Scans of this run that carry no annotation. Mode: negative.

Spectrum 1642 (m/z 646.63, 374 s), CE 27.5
627.56 | 1000
616.71 | 674
628.63 | 586
390.37 | 550
365.39 | 368
392.47 | 313
617.71 | 304
614.69 | 280
615.84 | 261
629.59 | 217
364.44 | 197
391.53 | 196
366.40 | 195
367.45 | 178

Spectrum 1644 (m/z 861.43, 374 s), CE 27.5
739.43 | 1000
798.63 | 490
713.62 | 410
740.61 | 313
799.74 | 293
712.64 | 190
800.80 | 184
797.89 | 129
783.35 | 114
714.69 | 78
801.77 | 64
769.73 | 56
283.17 | 43
581.36 | 43

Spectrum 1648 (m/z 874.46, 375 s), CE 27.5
726.58 | 1000
741.72 | 435
742.71 | 221
752.71 | 151
811.69 | 54
741.11 | 47
727.71 | 42
712.71 | 35
796.48 | 24
753.74 | 20
810.80 | 19
812.70 | 15
797.60 | 13
710.42 | 12

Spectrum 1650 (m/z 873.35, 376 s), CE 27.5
726.74 | 1000
741.66 | 854
752.79 | 224
726.09 | 154
811.57 | 118
841.54 | 64
710.43 | 48
799.30 | 40
812.58 | 39
828.60 | 35
796.14 | 33
751.61 | 28
840.67 | 25
797.34 | 23

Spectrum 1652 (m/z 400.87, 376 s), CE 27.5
400.84 | 1000
294.89 | 943
295.94 | 43

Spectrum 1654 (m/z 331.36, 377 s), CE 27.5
313.27 | 1000
314.32 | 250
331.33 | 43
224.88 | 32

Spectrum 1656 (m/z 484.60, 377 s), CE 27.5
440.86 | 1000
401.03 | 154
458.98 | 48
464.06 | 30
484.89 | 21
378.98 | 20
461.88 | 19
441.91 | 14
456.81 | 11

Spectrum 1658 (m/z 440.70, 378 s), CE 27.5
400.85 | 1000
378.64 | 177
334.96 | 126
397.18 | 36
395.92 | 29
401.90 | 25
408.99 | 18
377.21 | 17
423.49 | 15
421.88 | 12
417.85 | 11
376.44 | 10

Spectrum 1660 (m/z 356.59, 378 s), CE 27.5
294.98 | 1000
312.87 | 821
312.17 | 240
310.99 | 152
337.13 | 38
314.05 | 36
188.88 | 36
333.95 | 28
305.89 | 27
338.92 | 25
325.09 | 24
207.88 | 15
334.88 | 14
346.99 | 13

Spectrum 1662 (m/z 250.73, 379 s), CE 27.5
206.60 | 1000
188.97 | 209
179.04 | 156
232.98 | 40
221.07 | 37
205.07 | 35
162.11 | 35
235.17 | 30
233.94 | 29
207.21 | 28
101.01 | 23
176.28 | 21
232.18 | 18
126.97 | 18

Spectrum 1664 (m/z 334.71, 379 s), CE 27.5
294.86 | 1000
295.85 | 23
228.97 | 13
290.94 | 11

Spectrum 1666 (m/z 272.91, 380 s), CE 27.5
228.91 | 1000
188.97 | 10

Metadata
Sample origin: Rattus norvegicus
Instrument: Thermo Q Exactive Orbitrap
This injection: method: negative mode, reversed phase C18-PFP; material: brain tissue; chromatography: Reversed phase; ACE Excel 2 C18-PFP (100 x 2.1mm, 2um)
Dataset: Cocaine administration and withdrawal
